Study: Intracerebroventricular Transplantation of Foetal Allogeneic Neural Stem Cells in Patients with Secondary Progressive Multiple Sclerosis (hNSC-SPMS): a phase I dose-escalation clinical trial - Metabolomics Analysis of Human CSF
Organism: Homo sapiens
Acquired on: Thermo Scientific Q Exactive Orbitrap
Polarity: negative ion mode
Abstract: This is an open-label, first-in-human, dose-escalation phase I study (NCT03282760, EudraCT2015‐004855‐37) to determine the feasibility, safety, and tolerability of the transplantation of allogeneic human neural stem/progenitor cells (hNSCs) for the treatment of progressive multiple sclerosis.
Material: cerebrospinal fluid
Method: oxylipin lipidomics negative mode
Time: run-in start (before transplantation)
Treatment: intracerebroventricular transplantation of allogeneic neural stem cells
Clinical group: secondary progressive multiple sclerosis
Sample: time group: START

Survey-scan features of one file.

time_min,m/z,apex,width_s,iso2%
4.80,685.116,7.1e4,1,-
4.80,359.047,4.2e4,1,-
4.80,687.114,3.9e4,1,-
4.80,417.071,3.6e4,2,-
4.80,315.039,3.4e4,1,-
4.80,395.243,3.2e4,1,-
4.81,527.021,8.9e4,4,-
4.81,599.060,5.1e4,1,-
4.82,613.076,2.1e5,3,-
4.82,221.048,1.9e5,3,-
4.82,103.039,1.3e5,20,-
4.82,551.148,2.5e5,3,-
4.82,227.004,1.5e5,3,-
4.82,137.026,1.3e5,3,-
4.82,169.034,1.2e5,3,-
4.82,222.060,8.8e4,2,-
4.82,431.033,8.8e4,4,-
4.82,178.098,6.9e4,3,-
4.83,210.066,2.8e5,3,-
4.83,135.047,2.6e5,3,-
4.83,150.988,2.5e5,3,-
4.83,118.961,2.2e5,3,-
4.83,223.677,1.9e5,2,-
4.83,224.672,1.4e5,2,-
4.83,284.085,1.4e5,3,-
4.83,147.029,1.1e5,3,-
4.83,378.276,1.1e5,7,-
4.83,243.035,9.3e4,3,-
4.83,299.051,8.8e4,5,-
4.83,706.054,7.7e4,4,-
4.83,521.082,7.3e4,8,-
4.83,101.932,6.0e4,3,-
4.83,242.039,1.6e5,2,-
4.83,207.087,1.4e5,2,-
4.83,307.035,1.1e5,3,-
4.83,433.012,9.8e4,3,-
4.83,565.163,9.1e4,3,-
4.84,553.127,2.5e5,2,-
4.84,206.996,2.4e5,3,-
4.84,303.003,1.8e5,2,-
4.84,192.980,1.0e5,3,-
4.84,120.055,8.6e4,22,-
4.84,302.005,2.3e5,1,-
4.84,446.085,2.0e5,2,-
4.84,282.995,1.8e5,3,-
4.84,377.039,1.7e5,2,-
4.84,503.067,1.3e5,1,-
4.84,347.011,1.3e5,2,-
4.84,301.023,1.3e5,3,-
4.84,729.179,8.4e4,7,-
4.85,271.013,2.4e5,2,-
4.85,447.081,1.3e5,2,-
4.85,157.086,4.4e4,26,-
4.85,223.119,1.2e5,2,-
4.85,593.453,9.5e4,4,-
4.85,109.039,6.1e4,3,-
4.85,133.985,4.3e4,1,-
4.85,121.039,3.8e4,25,-
4.86,447.333,9.5e4,2,-
4.86,159.065,4.4e4,3,-
4.86,103.039,1.1e5,33,-
4.86,594.123,5.3e4,1,-
4.86,199.133,4.5e4,25,-
4.86,506.052,3.1e4,2,-
4.87,315.058,1.7e5,5,-
4.87,659.027,7.7e4,2,-
4.87,316.057,6.1e4,1,-
4.87,257.175,5.5e4,4,-
4.87,614.076,4.8e4,2,-
4.87,149.071,4.2e4,25,-
4.87,561.040,2.3e4,3,-
4.87,242.943,2.3e4,13,-
4.87,423.074,1.4e5,2,-
4.87,300.025,1.1e5,3,-
4.87,299.259,9.5e4,3,-
4.87,653.302,3.6e4,2,-
4.87,477.129,3.1e4,3,-
4.88,398.327,5.5e4,2,-
4.88,730.179,5.3e4,6,-
4.88,173.117,3.6e4,15,-
4.88,181.097,3.2e4,15,-
4.88,168.102,2.8e4,2,-
4.89,117.054,1.3e5,3,-
4.89,249.149,4.6e4,2,-
4.89,429.297,3.5e4,2,-
4.89,218.982,3.4e4,13,-
4.89,107.024,2.8e4,5,-
4.89,105.044,2.3e4,16,-
4.89,226.007,1.5e5,7,-
4.89,123.055,5.0e4,26,-
4.89,414.323,4.4e4,4,-
4.89,187.097,4.2e4,25,-
4.89,141.066,4.1e4,16,-
4.89,411.158,3.5e4,23,-
4.89,112.039,2.9e4,15,-
4.89,240.447,2.7e4,3,-
4.89,148.051,2.3e4,24,-
4.89,183.113,2.1e4,16,-
4.89,118.926,2.0e4,23,-
4.89,179.082,2.0e4,12,-
4.89,139.087,2.0e4,5,-
4.90,222.678,2.4e5,2,-
4.90,164.818,1.1e5,2,-
4.90,483.041,6.2e4,3,59
4.90,178.098,4.3e4,16,-
4.90,224.377,3.2e4,3,-
4.90,162.019,3.0e4,24,-
4.90,226.011,2.7e4,2,-
4.90,509.064,2.5e4,1,-
4.90,182.082,2.4e4,24,-
4.90,239.669,2.3e4,2,-
4.90,224.671,2.3e4,2,-
4.90,124.039,2.1e4,24,-
4.90,159.893,3.5e4,24,-
4.90,225.377,2.4e4,3,-
4.90,215.092,2.1e4,13,-
4.91,257.212,3.0e4,2,-
4.91,215.009,2.8e4,6,-
4.91,249.978,2.3e4,8,-
4.91,185.042,2.0e4,24,-
4.91,597.081,1.4e5,3,32
4.91,165.262,1.0e5,3,-
4.91,109.039,6.4e4,24,-
4.91,137.071,4.3e4,26,-
4.91,520.385,2.4e4,3,-
4.91,148.820,2.3e4,2,-
4.92,337.206,1.3e5,3,-
4.92,566.346,2.7e4,3,-
4.93,369.301,6.1e4,2,-
4.93,298.156,2.5e4,24,-
4.93,289.937,2.4e4,15,-
4.93,161.893,2.3e4,24,-
4.93,467.124,4.5e4,4,-
4.93,160.892,4.2e4,24,-
4.93,445.317,4.1e4,3,-
4.94,441.033,1.5e5,2,-
4.94,271.013,5.0e4,2,-
4.94,302.005,4.2e4,2,-
4.94,491.090,4.0e4,2,-
4.94,156.894,3.1e4,25,-
4.94,303.989,2.1e4,23,-
4.95,509.101,2.6e5,2,28
4.95,499.072,2.3e5,2,53
4.95,301.006,2.2e5,2,-
4.95,540.331,1.8e5,2,-
4.95,419.051,1.8e5,2,-
4.95,645.066,1.7e5,3,36
4.95,347.244,1.3e5,2,-
4.95,343.053,1.1e5,3,-
4.95,553.127,1.0e5,2,27
4.95,228.966,8.4e4,2,-
4.95,635.037,5.8e4,2,73
4.95,271.228,5.4e4,9,-
4.95,162.893,4.8e4,26,-
4.95,509.008,4.4e4,3,-
4.95,377.039,3.7e4,3,-
4.95,667.047,3.2e4,2,-
4.95,303.003,3.1e4,2,-
4.95,567.143,3.1e4,2,-
4.95,337.215,2.7e4,3,-
4.95,608.318,2.7e4,2,-
4.95,418.959,2.6e4,2,-
4.95,503.067,2.4e4,2,-
4.95,409.136,2.4e4,3,-
4.95,526.091,2.4e4,2,-
4.95,425.054,2.2e4,12,-
4.95,689.092,2.2e4,2,-
4.95,759.044,1.9e4,1,-
4.95,713.054,2.0e4,2,-
4.96,583.029,5.2e4,3,39
4.96,222.684,5.0e4,2,-
4.96,635.426,4.1e4,4,-
4.96,238.677,3.6e4,2,-
4.96,203.060,2.8e4,14,-
4.96,165.066,2.0e4,11,-
4.97,567.438,2.8e5,4,7
4.97,627.496,2.2e4,4,-
4.98,270.216,2.2e4,8,-
4.98,585.449,2.1e4,3,-
4.99,407.187,1.1e5,9,-
4.99,341.196,6.3e4,10,-
4.99,397.159,2.4e4,7,-
5.00,597.081,1.6e5,3,31
5.00,423.074,1.2e5,2,-
5.00,307.195,6.4e4,3,-
5.00,643.087,5.3e4,2,-
5.00,425.071,5.2e4,3,-
5.00,472.328,3.9e4,2,-
5.00,633.058,2.1e4,2,-
5.00,309.084,1.9e4,3,-
5.00,381.232,7.4e4,3,-
5.00,227.165,2.6e4,24,-
5.00,108.044,2.4e4,24,-
5.01,499.072,1.8e5,3,54
5.01,441.033,1.5e5,3,20
5.01,553.127,6.4e4,3,25
5.01,114.933,2.5e4,23,-
5.01,127.086,2.4e4,24,-
5.01,317.055,1.9e4,7,-
5.02,419.051,2.5e5,2,16
